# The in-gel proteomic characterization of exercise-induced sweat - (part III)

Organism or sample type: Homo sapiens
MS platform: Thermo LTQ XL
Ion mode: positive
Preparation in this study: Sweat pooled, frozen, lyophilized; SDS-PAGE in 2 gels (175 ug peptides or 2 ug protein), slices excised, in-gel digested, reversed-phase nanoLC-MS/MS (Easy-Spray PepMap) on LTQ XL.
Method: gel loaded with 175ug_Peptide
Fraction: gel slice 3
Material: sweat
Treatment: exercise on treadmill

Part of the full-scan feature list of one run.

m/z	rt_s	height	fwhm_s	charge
839.783	751	4.7e3	45	-
592.819	751	4.3e3	22	-
578.883	751	4.2e3	40	-
816.838	751	4.0e3	41	-
379.917	755	1.8e4	108	-
421.004	755	5.5e3	70	-
588.837	755	4.9e3	19	-
628.787	755	4.7e3	34	-
545.896	755	4.5e3	34	-
709.817	755	4.4e3	67	-
849.739	755	4.3e3	16	-
1240.751	755	3.4e3	32	-
756.802	755	3.3e3	68	-
744.816	755	2.8e3	25	-
1183.734	757	9.2e3	49	-
833.767	757	6.4e3	59	-
1163.669	757	5.9e3	37	-
833.826	757	5.7e3	49	-
484.853	757	4.6e3	65	-
651.868	757	4.6e3	53	-
904.749	757	4.0e3	34	-
844.817	758	9.1e3	48	-
738.821	758	7.0e3	17	-
828.839	758	6.1e3	52	-
838.798	758	6.0e3	60	-
698.829	758	5.5e3	47	-
536.832	758	5.3e3	11	-
466.872	758	4.5e3	46	-
1098.756	760	2.0e4	80	-
412.910	760	1.5e4	45	-
848.796	760	1.2e4	56	-
392.909	760	9.4e3	49	-
1047.759	760	8.7e3	78	-
720.812	760	8.2e3	90	-
1250.703	760	6.3e3	35	-
800.829	760	5.2e3	49	-
793.820	760	5.2e3	48	-
1063.731	760	4.6e3	32	-
852.770	760	4.1e3	37	-
403.852	760	3.4e3	99	-
781.825	762	1.8e4	65	-
590.853	762	9.4e3	81	-
1177.717	762	6.3e3	38	-
988.785	762	6.2e3	59	-
1053.776	762	5.1e3	79	-
984.771	762	4.9e3	57	-
692.865	762	4.7e3	10	-
1099.703	762	4.3e3	17	-
568.871	762	3.4e3	60	-
509.875	763	1.9e4	91	-
836.800	763	1.2e4	31	-
911.784	763	1.1e4	87	-
748.789	763	1.0e4	124	-
797.798	763	7.1e3	70	-
602.847	763	6.5e3	56	-
1147.695	763	6.2e3	34	-
838.839	763	5.8e3	30	-
1076.764	763	4.5e3	9	-
716.796	763	4.5e3	11	-
1153.712	763	3.7e3	35	-
482.856	765	1.4e4	121	-
775.809	765	9.9e3	89	-
852.809	765	8.5e3	75	-
374.904	765	4.1e3	72	-
578.845	766	7.1e3	47	-
770.779	766	6.4e3	87	-
1030.699	766	4.6e3	9	-
639.833	768	1.4e4	12	-
1240.749	768	6.7e3	12	-
974.815	768	6.3e3	24	-
1521.833	768	6.3e3	21	-
749.765	768	6.1e3	16	-
470.886	768	5.7e3	56	-
985.824	768	5.3e3	24	-
969.743	768	5.2e3	9	-
354.895	768	5.0e3	19	-
540.815	768	4.3e3	32	-
1150.699	770	9.7e3	55	-
578.883	770	7.9e3	10	-
674.853	770	7.2e3	75	-
1244.687	770	5.1e3	13	-
682.898	770	4.1e3	21	-
706.842	771	9.6e3	55	-
846.754	771	6.9e3	45	-
442.908	771	5.3e3	86	-
405.953	771	4.9e3	6	-
842.779	773	1.3e4	79	-
594.853	773	7.5e3	59	-
830.782	773	7.4e3	13	-
1082.779	773	6.6e3	10	-
1026.758	773	5.6e3	26	-
832.761	773	5.4e3	17	-
1422.650	773	4.4e3	13	-
827.809	774	8.0e3	36	-
680.872	774	4.7e3	12	-
822.723	774	3.4e3	13	-
1092.739	775	1.2e4	97	-
1228.715	775	9.3e3	81	-
841.781	775	4.4e3	10	-
962.781	776	2.2e4	102	-
